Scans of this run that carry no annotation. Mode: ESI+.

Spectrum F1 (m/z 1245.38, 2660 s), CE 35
strong (>30%): 1187.703 1192.100
medium (5-30%): 496.032 523.416 524.345 541.375 542.447 638.583 824.477 929.660 1086.594 1110.042 1110.875 1111.559 1128.472 1129.717 1134.262 1138.323 1140.706 1146.436 1151.475 1154.797 1159.089 1161.640 1165.838 1170.244 1183.593 1192.963 1193.713 1195.491 1197.821 1205.655 1211.719 1219.248 1220.560 1226.875

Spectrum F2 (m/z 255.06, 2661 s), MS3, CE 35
strong (>30%): 136.934 199.116 227.123
medium (5-30%): 156.961 237.207
weak (<5%): 114.965 128.988 130.925 135.152 141.186 145.106 155.295 169.084 171.019 181.052 183.177 185.178 187.242 193.214 208.958 210.255 211.224

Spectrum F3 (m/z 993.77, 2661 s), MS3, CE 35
strong (>30%): 585.607 613.397 638.729 891.709 944.323 955.954 967.097 969.571 983.479
medium (5-30%): 413.007 426.200 436.804 507.632 596.806 609.825 625.491 656.446 663.125 669.774 677.316 713.750 723.660 741.522 778.247 812.227 820.604 833.795 863.911 885.054 909.388 937.426

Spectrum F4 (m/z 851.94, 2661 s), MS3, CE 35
strong (>30%): 712.933 756.581 806.043 836.514
medium (5-30%): 371.147 486.017 505.410 518.271 539.375 613.215 614.644 652.688 666.346 678.135 685.389 704.190 713.537 732.427 737.501 738.219 741.242 760.647 769.261 784.942 797.592 803.066 812.582 813.733 842.044
weak (<5%): 298.990 341.978 498.553 554.610 620.371 648.624 684.596

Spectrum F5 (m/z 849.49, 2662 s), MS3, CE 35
strong (>30%): 405.525 485.435 546.450 682.701 695.938 704.022 766.757 814.595
medium (5-30%): 344.047 367.383 394.365 471.304 480.280 481.551 488.331 540.896 611.377 640.424 667.200 719.821 741.850 812.875

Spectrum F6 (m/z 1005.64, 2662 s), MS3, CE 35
strong (>30%): 507.319 512.141 704.577 898.929
medium (5-30%): 295.142 303.245 471.438 554.741 613.268 648.792 679.227

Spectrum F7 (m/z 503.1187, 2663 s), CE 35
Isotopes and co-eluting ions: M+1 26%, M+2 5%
strong (>30%): 255.071

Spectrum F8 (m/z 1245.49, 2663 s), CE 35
strong (>30%): 541.442 1187.973 1192.025
medium (5-30%): 411.268 428.168 828.358 853.471 890.510 1085.541 1102.879 1105.671 1110.157 1128.747 1131.323 1138.249 1145.642 1160.629 1164.379 1183.803 1192.665 1195.495 1207.990 1212.050 1214.632 1218.283 1222.530
weak (<5%): 695.369 929.715 1046.828 1076.988 1149.849 1193.326 1201.441 1212.757 1227.684 1231.763

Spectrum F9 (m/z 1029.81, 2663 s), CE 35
strong (>30%): 993.726
medium (5-30%): 485.457 811.491 829.490 900.383 944.562 957.528 969.730 977.384 989.625 990.736 995.153 1008.547
weak (<5%): 445.474 518.621 597.355 653.860 677.390 684.031 706.560 735.370 753.415 793.460 812.353 833.697 859.995 882.004 891.142 921.728 924.713 939.354 967.582 984.309 1003.094 1010.838 1011.515

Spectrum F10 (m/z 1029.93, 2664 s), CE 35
strong (>30%): 993.827
medium (5-30%): 811.630 829.555 882.364 900.401 944.445 955.201 957.409 990.719 992.506 994.748 995.446
weak (<5%): 436.237 445.246 527.462 588.392 609.522 664.235 670.644 781.433 796.452 812.692 830.403 864.484 883.412 887.100 901.382 921.235 956.375 969.579 985.761 989.644 998.437 999.308 1003.599 1010.463

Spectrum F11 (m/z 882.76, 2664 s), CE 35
strong (>30%): 849.383 851.954
medium (5-30%): 806.166 829.307 853.162 854.295 858.557 863.911 867.214 870.275
weak (<5%): 445.146 485.420 713.138 719.497 737.753 756.419 774.591 794.306 808.299 811.441 812.522 825.448 836.432 837.761 839.521 845.411 846.173 846.999 850.356 855.479 859.808 860.520 862.599 864.610 867.911 871.486

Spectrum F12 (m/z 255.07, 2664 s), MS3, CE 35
strong (>30%): 137.007 199.054 227.022
medium (5-30%): 144.924 211.103 237.043
weak (<5%): 119.033 132.886 141.131 149.177 156.959 165.090 181.120 185.027 209.101 213.175

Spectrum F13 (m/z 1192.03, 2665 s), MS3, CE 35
strong (>30%): 576.480 853.678 1110.457
medium (5-30%): 837.830

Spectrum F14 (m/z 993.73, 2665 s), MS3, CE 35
strong (>30%): 367.461 729.476 952.392
medium (5-30%): 504.927 518.432 567.045 648.556 704.169 712.878 795.655 838.346 889.189 969.554 971.553 977.271 988.874
weak (<5%): 411.239 980.805

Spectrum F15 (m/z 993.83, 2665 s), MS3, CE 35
strong (>30%): 485.342 571.168 704.641 713.490 723.134 802.386 854.270 967.872
medium (5-30%): 323.558 342.377 500.020 554.281 684.073 703.924 707.533 813.327 837.801 872.779 969.704

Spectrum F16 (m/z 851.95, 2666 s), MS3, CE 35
strong (>30%): 498.358 499.315 568.379 668.510 713.520 737.868
medium (5-30%): 259.144 500.377 531.784 610.030 684.397 709.346 724.462 769.552 812.505 840.085

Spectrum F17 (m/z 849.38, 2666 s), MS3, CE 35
strong (>30%): 703.849 704.543 738.055 820.017
medium (5-30%): 417.309 439.353 545.945 661.521 695.850 731.486 812.240 814.635

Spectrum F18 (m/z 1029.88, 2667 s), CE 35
strong (>30%): 990.733 993.671
medium (5-30%): 731.810 811.905 881.605 882.484 900.488 901.645 921.929 944.562 994.637 1006.991 1010.366
weak (<5%): 539.329 540.424 558.272 614.268 627.502 741.350 829.461 864.682 872.907 885.223 907.432 908.315 912.963 932.031 955.780 957.727 966.922 969.995 989.620 991.592 992.471 995.729 1007.742

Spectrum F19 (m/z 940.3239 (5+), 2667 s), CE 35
strong (>30%): 1125.369 1141.895
medium (5-30%): 638.474 856.659 884.908 900.459 1179.391 1212.679 1937.949 1970.930
weak (<5%): 432.459 581.765 901.912 903.470 917.567 1063.618 1065.863 1068.438 1075.747 1076.357 1141.122 1146.553 1180.012 1203.474 1204.117 1245.594 1275.994 1884.749 1901.042 1936.541 1941.035 1950.089 1964.824 1972.806 1977.906 1989.595

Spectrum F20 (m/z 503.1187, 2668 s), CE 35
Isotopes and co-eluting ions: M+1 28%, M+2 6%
strong (>30%): 255.068 256.083

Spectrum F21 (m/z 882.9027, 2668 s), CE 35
strong (>30%): 851.985
medium (5-30%): 737.552 811.366 829.399 839.443 849.446 852.956 854.558 855.573 858.357 859.119 863.597 866.355 867.426 870.406

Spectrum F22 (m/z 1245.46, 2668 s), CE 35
strong (>30%): 541.243 1128.619 1146.578 1192.229
medium (5-30%): 428.427 429.661 490.390 522.998 524.216 853.516 911.554 929.708 954.060 1078.603 1084.200 1109.817 1112.103 1112.790 1129.610 1138.535 1141.182 1165.770 1170.726 1187.754 1194.278 1195.645 1197.746 1200.890 1205.348 1219.552 1228.037 1229.450
weak (<5%): 411.291 653.206 1000.251 1207.667

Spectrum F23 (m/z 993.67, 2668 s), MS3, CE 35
strong (>30%): 485.732 669.009 769.738 955.895
medium (5-30%): 514.425 587.085 666.699 684.058 712.944 719.611 854.230 855.951 967.549 971.081

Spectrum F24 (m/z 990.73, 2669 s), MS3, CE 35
strong (>30%): 638.482 758.806 856.666
medium (5-30%): 761.017 926.672 970.610

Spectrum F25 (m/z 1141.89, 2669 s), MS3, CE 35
strong (>30%): 751.547 873.593 952.290 988.976 994.575 995.222 1027.790 1065.847 1066.463 1067.082 1103.822
medium (5-30%): 325.480 381.251 411.025 569.141 637.268 845.600 850.599 914.617 924.695 929.454 957.118 962.718 963.402 979.634 980.725 988.362 1001.842 1051.623 1060.482 1077.866 1094.770 1104.479 1106.703 1113.359 1114.615

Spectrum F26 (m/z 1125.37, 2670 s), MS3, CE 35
strong (>30%): 882.402 978.520 1015.618 1054.285 1060.804 1068.463 1075.786
medium (5-30%): 407.258 419.148 515.762 524.552 548.469 637.490 687.480 720.341 751.364 764.780 818.795 826.743 848.028 850.402 857.021 863.595 900.966 963.507 1059.888 1071.213 1089.823 1090.544 1092.303 1101.202 1103.524 1104.416
weak (<5%): 537.674 758.011 979.347

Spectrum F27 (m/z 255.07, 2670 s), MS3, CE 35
strong (>30%): 136.918 199.052 200.144 227.181 228.139 237.135
medium (5-30%): 138.044 144.996 145.977 181.147 209.033 211.067 238.100
weak (<5%): 118.795 133.672 140.988 142.114 157.239 158.154 159.984 165.134 165.975 170.947 172.035 182.076 183.184 185.182 186.031 213.150

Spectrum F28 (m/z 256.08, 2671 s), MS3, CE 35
strong (>30%): 136.953 137.924 199.948 228.140 238.194
medium (5-30%): 132.890 164.974 198.006
weak (<5%): 118.829 145.972 149.113 158.324 159.898 166.115 181.309 182.288 184.260 185.973 194.202 200.612 212.110 213.218 226.916

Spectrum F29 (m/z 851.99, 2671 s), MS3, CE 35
strong (>30%): 656.786 737.757 768.141 843.448
medium (5-30%): 299.244 507.575 567.233 614.845 696.574 704.878 713.382 784.487 814.069

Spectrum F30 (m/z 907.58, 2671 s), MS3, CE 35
strong (>30%): 485.299 884.774
medium (5-30%): 681.543 795.698 810.354 819.997 839.421 887.223 890.239 892.014 893.552
weak (<5%): 510.435 851.782

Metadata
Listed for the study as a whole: food metagenome, blank sample
Mass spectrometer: LTQ-FT (Thermo Fisher Scientific)
This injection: organism: food metagenome; food: Tofu
Project: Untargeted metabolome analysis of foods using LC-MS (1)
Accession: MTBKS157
